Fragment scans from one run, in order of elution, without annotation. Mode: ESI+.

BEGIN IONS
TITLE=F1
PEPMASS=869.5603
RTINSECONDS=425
146.9769 2
532.3631 2
579.5345 3
591.4907 3
601.5012 3
601.5229 5
725.5054 15
749.4677 1
749.4958 1
784.5776 46
787.6425 1
825.5661 5
825.6213 1
869.5641 100
END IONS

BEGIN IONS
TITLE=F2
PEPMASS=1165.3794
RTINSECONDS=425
535.5364 4
614.5031 3
725.4921 7
725.5145 9
784.5813 100
785.5709 16
785.5971 18
785.6160 3
1165.3799 70
END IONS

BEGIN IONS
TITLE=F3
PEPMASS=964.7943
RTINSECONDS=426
413.2651 19
574.5165 100
964.7930 54
END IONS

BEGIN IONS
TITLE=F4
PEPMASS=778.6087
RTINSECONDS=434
59.0632 2
579.5301 57
720.5535 30
743.6141 3
778.6042 100
END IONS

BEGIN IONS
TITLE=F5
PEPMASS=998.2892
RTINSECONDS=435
223.0637 2
266.9989 3
281.0508 8
297.0820 2
341.0180 8
355.0705 22
371.1016 25
415.0376 1
429.0898 19
445.1207 16
503.1081 10
519.1371 4
963.2558 17
998.2900 100
END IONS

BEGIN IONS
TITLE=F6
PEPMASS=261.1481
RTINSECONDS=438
54.9880 9
83.9008 3
98.9756 100
99.9762 17
140.0009 21
140.9627 23
141.0027 36
141.0371 15
159.0346 36
160.0037 12
160.0377 40
201.0583 18
226.1759 29
END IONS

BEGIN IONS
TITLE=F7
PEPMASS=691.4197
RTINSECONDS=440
301.1381 38
413.2661 100
691.4207 26
END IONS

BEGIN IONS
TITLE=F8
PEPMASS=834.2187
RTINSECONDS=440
207.0305 1
223.0628 3
266.9974 4
281.0486 8
297.0788 2
341.0183 9
355.0698 27
371.1019 28
429.0916 12
445.1208 18
447.0996 2
519.1443 2
774.4606 1
834.2211 100
END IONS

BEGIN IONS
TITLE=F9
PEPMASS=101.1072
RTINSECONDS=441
55.0598 4
59.0628 58
60.0476 14
60.0826 3
82.9937 8
84.0876 3
101.1086 100
END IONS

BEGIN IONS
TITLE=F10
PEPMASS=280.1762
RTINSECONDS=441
121.0275 5
122.0308 4
149.0225 100
150.0257 96
205.0854 5
206.0886 16
END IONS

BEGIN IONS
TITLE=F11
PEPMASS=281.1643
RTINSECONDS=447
121.0286 3
122.0313 4
123.0330 3
149.0216 51
150.0260 79
151.0275 100
205.0842 2
206.0884 8
207.0907 18
281.1656 28
END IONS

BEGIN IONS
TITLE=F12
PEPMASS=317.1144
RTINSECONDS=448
59.0605 1
88.1073 3
98.9721 4
256.9657 18
300.2462 6
317.1104 100
END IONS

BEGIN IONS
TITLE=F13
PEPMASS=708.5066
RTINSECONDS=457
429.2453 1
430.2565 1
439.1961 3
495.2619 11
551.3290 12
593.5624 1
607.3884 21
663.4553 41
691.5577 1
706.2346 1
706.2797 2
708.5070 100
END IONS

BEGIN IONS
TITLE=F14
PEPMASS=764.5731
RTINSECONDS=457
101.1077 1
102.1283 14
495.2620 1
551.3293 1
579.5353 41
607.3897 2
663.4564 6
764.5713 100
END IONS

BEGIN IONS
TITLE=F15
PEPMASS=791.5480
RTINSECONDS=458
87.0553 12
125.0001 1
129.1021 33
129.1361 1
184.0730 17
185.0741 2
609.1668 1
685.3973 1
685.4283 2
685.4551 5
791.5489 100
END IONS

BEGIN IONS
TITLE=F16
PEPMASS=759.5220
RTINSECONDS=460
95.0576 1
97.0768 37
364.7078 1
413.2538 3
638.8574 6
698.4475 1
699.2665 6
728.8987 3
759.5188 100
END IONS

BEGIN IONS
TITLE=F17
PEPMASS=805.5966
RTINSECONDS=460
143.1177 7
143.1546 91
413.2671 19
414.2723 26
415.2737 19
743.4669 3
745.4600 2
745.5237 6
805.5950 100
END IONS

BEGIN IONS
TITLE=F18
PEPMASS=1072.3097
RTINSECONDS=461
221.0838 1
266.9989 2
281.0506 6
297.0822 1
341.0182 6
355.0702 21
371.1015 18
429.0892 14
445.1204 14
503.1080 6
519.1396 3
577.1265 2
1037.2762 14
1072.3105 100
END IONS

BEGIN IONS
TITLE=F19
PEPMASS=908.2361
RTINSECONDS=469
223.0616 2
266.9971 3
281.0502 6
297.0818 2
341.0168 7
355.0693 19
371.1006 21
415.0355 1
429.0880 10
445.1186 16
503.1068 2
519.1379 3
521.1189 1
908.2394 100
END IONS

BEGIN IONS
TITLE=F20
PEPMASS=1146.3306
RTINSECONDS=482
221.0835 1
266.9985 2
281.0506 5
341.0182 5
355.0704 18
371.1020 17
429.0890 16
445.1203 13
503.1074 5
519.1384 3
577.1276 1
1095.2626 2
1111.2922 17
1146.3280 100
END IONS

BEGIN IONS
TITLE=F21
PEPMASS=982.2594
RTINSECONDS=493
223.0641 1
266.9979 2
281.0507 4
297.0812 2
341.0180 6
355.0693 17
371.1007 21
415.0392 1
429.0891 9
445.1207 13
503.1073 2
519.1407 3
595.1400 1
982.2591 100
END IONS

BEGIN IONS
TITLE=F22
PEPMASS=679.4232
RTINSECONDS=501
399.1187 3
455.1808 11
511.2431 73
567.3052 32
581.5452 2
623.3696 37
679.4318 100
END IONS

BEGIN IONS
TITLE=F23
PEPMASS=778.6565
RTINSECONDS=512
193.0157 3
221.0459 19
237.0430 3
461.2948 6
473.3282 29
489.3228 4
491.3427 3
579.5359 4
713.5758 4
725.6103 11
743.6224 95
760.6517 3
761.6325 12
778.6576 100
END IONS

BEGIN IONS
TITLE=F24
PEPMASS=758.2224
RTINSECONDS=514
147.0649 2
207.0310 1
221.0837 3
266.9979 1
281.0504 16
295.1031 1
326.9661 1
341.0179 8
355.0700 5
415.0368 5
429.0891 9
475.0048 1
503.1077 12
758.2232 100
END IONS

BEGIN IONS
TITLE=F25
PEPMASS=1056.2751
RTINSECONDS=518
223.0629 1
266.9969 2
281.0508 3
297.0797 1
341.0165 4
355.0688 14
371.1004 17
415.0334 1
429.0873 8
445.1180 12
503.1091 2
519.1343 2
1056.2760 100
END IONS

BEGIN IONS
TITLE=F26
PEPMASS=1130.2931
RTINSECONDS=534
223.0642 1
266.9989 1
281.0512 3
297.0827 1
341.0184 4
355.0709 11
371.0988 17
415.0358 1
429.0895 7
445.1205 11
503.1078 2
519.1431 2
1130.3015 100
END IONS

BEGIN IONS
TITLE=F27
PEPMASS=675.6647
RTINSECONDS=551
360.3507 43
640.6263 100
658.6381 7
675.6640 17
END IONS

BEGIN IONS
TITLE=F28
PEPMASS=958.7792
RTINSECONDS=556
301.1403 26
680.6211 100
958.7731 36
END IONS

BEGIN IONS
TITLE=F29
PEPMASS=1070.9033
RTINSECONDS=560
413.2657 92
663.4518 3
680.6218 100
1070.8987 97
END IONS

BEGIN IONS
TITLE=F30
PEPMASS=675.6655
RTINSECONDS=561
360.3511 14
640.6286 100
658.6364 2
675.6664 12
END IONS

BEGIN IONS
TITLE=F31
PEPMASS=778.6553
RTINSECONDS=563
193.0151 3
221.0467 16
237.0424 3
461.2926 7
473.3312 24
489.3230 2
491.3310 2
713.5644 3
725.6075 9
731.5817 3
743.6165 100
760.6606 2
761.6326 10
778.6577 70
END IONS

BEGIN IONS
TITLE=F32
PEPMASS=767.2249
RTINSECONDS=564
207.0287 16
223.0629 25
266.9968 17
281.0478 51
297.0844 18
341.0197 26
355.0685 100
371.1027 74
372.0999 18
429.0869 32
445.1213 35
581.5588 17
582.5450 23
767.2272 62
END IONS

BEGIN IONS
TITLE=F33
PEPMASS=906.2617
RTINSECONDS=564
207.0306 1
221.0839 3
266.9992 1
281.0495 3
295.1018 1
341.0183 4
355.0688 10
400.9814 1
415.0365 1
429.0882 16
503.1064 1
577.1246 1
889.2451 1
906.2598 100
END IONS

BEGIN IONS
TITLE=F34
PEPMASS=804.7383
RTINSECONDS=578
281.0511 4
301.1414 2
341.0229 3
355.0715 7
356.0700 2
371.1027 7
413.2665 100
414.2701 100
429.0855 2
445.1185 2
744.4705 4
744.6270 8
786.6752 5
END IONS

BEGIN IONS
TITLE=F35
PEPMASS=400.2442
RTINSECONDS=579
88.1126 100
210.9409 4
238.9566 6
279.9242 6
295.9987 4
311.2851 4
339.9083 3
339.9351 9
339.9728 10
340.3551 9
340.3703 3
341.0885 10
341.1033 3
400.2464 80
END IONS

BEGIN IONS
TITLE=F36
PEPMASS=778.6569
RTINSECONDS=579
193.0151 4
209.0086 2
221.0468 20
237.0416 3
461.2924 7
473.3302 28
491.3453 3
713.5884 3
725.6160 13
743.6214 100
760.6552 4
761.6293 10
778.6605 79
END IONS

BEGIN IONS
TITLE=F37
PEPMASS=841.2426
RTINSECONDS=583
207.0312 11
223.0627 22
266.9994 16
281.0516 48
297.0819 19
341.0180 38
355.0705 100
356.0702 16
371.1017 96
372.1010 14
429.0900 41
445.1175 44
776.5388 10
841.2471 92
END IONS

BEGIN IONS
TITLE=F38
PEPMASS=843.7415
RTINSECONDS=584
223.0629 9
281.0490 16
341.0175 10
355.0701 28
356.0708 22
357.0683 19
371.1010 27
372.1022 18
373.0997 19
429.0860 10
430.0863 9
445.1186 10
447.1140 9
843.7407 100
END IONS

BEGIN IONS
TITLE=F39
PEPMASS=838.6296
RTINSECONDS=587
521.2629 4
533.7532 4
534.7561 4
613.8928 1
614.8947 2
761.5052 36
773.5417 29
791.5542 21
803.5848 4
821.6069 3
838.6266 100
END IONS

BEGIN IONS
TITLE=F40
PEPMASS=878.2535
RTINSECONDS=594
223.0623 14
266.9980 15
281.0502 39
297.0816 15
341.0184 31
355.0691 100
356.0705 12
371.1012 91
372.1026 12
429.0881 45
445.1208 43
446.1187 7
503.1065 11
878.2562 93
END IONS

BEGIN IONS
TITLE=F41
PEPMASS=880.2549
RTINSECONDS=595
223.0631 10
281.0505 20
282.0499 9
341.0144 13
355.0699 43
356.0704 22
357.0654 20
371.0988 36
372.1013 22
373.0953 13
429.0917 20
431.0878 9
445.1164 9
880.2579 100
END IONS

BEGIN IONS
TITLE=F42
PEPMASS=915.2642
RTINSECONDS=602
223.0628 12
266.9991 14
281.0509 34
297.0833 12
341.0178 31
355.0705 94
356.0706 12
371.1019 91
372.1029 12
429.0881 47
430.0914 7
445.1205 45
503.1081 12
915.2656 100
END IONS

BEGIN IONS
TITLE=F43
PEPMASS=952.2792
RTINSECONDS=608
223.0625 8
266.9976 12
281.0500 31
297.0835 9
341.0165 26
355.0688 80
356.0684 11
371.1007 82
372.0996 8
429.0872 44
445.1177 45
503.1084 14
845.5475 11
952.2703 100
END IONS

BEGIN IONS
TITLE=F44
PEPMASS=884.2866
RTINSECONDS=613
578.8168 2
579.8205 27
580.8270 22
581.8343 9
582.8397 1
610.8720 1
611.8792 15
612.8864 11
613.8928 4
884.2835 100
END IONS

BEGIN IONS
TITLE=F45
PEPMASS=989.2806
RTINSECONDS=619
267.0014 5
281.0507 13
297.0810 5
341.0156 11
355.0685 37
356.0706 4
371.1006 38
372.1028 4
429.0887 19
445.1197 19
503.1055 4
904.2631 8
907.2794 44
989.2836 100
END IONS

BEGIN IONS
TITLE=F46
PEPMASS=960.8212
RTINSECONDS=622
421.2230 1
655.5001 1
673.5065 4
828.6557 1
900.7581 2
907.7774 1
925.7880 21
943.8004 16
960.8224 100
END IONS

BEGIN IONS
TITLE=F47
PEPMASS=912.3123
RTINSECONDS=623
606.8463 2
607.8545 23
608.8610 26
609.8671 24
610.8735 18
611.8795 13
612.8866 8
613.8911 3
912.3160 100
END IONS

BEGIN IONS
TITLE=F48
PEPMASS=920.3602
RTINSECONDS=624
612.8838 2
613.8920 22
614.8948 43
615.8974 46
616.9021 4
917.4180 1
920.3494 100
END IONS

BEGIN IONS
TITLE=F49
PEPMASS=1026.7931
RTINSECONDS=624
281.0514 22
341.0191 16
355.0714 67
356.0724 20
371.0993 56
372.0960 18
429.0926 22
445.1218 36
446.1233 15
613.8918 13
614.8956 14
920.2961 20
926.3164 13
1026.7964 100
END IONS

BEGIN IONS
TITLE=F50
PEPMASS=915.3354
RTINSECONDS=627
609.8663 9
610.8709 56
611.8780 59
612.8839 45
613.8903 21
614.8941 3
912.4095 1
915.3315 100
END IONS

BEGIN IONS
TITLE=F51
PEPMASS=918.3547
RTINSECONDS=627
611.8852 3
612.8842 30
613.8893 94
614.8973 31
615.8968 3
915.4110 3
918.3478 100
END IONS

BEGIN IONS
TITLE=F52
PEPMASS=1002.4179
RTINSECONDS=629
102.1277 30
103.0841 3
103.1256 3
613.8937 3
613.9150 2
917.2750 24
917.3162 3
918.2992 3
918.3193 2
920.2892 100
921.3148 11
921.6473 4
943.8179 4
958.2535 3
END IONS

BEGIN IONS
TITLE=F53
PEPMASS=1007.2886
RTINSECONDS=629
921.2913 2
922.2985 95
923.3246 3
925.3143 18
963.2927 4
963.3235 4
1007.2789 100
END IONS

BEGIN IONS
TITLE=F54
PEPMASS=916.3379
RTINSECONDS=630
610.8713 5
611.8797 43
612.8865 39
613.8909 16
614.8961 2
916.3402 100
END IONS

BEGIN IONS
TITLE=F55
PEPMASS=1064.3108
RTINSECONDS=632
281.0499 11
341.0165 14
355.0700 34
356.0726 13
371.1001 38
372.1006 13
373.1011 7
429.0883 20
430.0889 7
445.1191 19
446.1198 11
921.3000 12
924.3076 6
1064.3036 100
END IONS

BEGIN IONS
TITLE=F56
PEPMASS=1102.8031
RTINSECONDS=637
341.0209 10
355.0694 18
371.1017 16
373.0973 8
429.0850 14
431.0810 15
907.5282 11
935.5798 10
953.6190 9
1007.5913 19
1021.6255 18
1037.6357 10
1085.7096 9
1102.8000 100
END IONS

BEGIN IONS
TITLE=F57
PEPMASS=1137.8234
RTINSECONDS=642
281.0478 8
341.0208 9
355.0688 31
356.0671 7
371.1009 25
372.1028 5
429.0872 17
445.1168 15
446.1248 6
503.1029 5
859.7342 5
859.7885 6
1077.8208 5
1137.8259 100
END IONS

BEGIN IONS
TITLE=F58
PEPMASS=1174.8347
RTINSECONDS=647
266.9993 4
281.0493 9
341.0164 10
355.0689 28
356.0709 6
371.1008 30
372.1008 6
429.0873 18
430.0880 5
445.1196 16
446.1199 5
503.1092 6
519.1341 2
1174.8317 100
END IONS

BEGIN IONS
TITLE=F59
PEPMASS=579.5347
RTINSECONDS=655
253.2502 2
301.1409 79
579.5354 100
END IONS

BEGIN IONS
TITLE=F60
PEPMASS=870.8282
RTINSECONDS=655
579.5355 3
580.5392 12
581.5377 35
582.5450 42
583.5455 27
601.5219 1
870.8322 100
END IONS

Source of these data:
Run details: run type: standard; method: QTOF positive mode; material: lipid standards
Data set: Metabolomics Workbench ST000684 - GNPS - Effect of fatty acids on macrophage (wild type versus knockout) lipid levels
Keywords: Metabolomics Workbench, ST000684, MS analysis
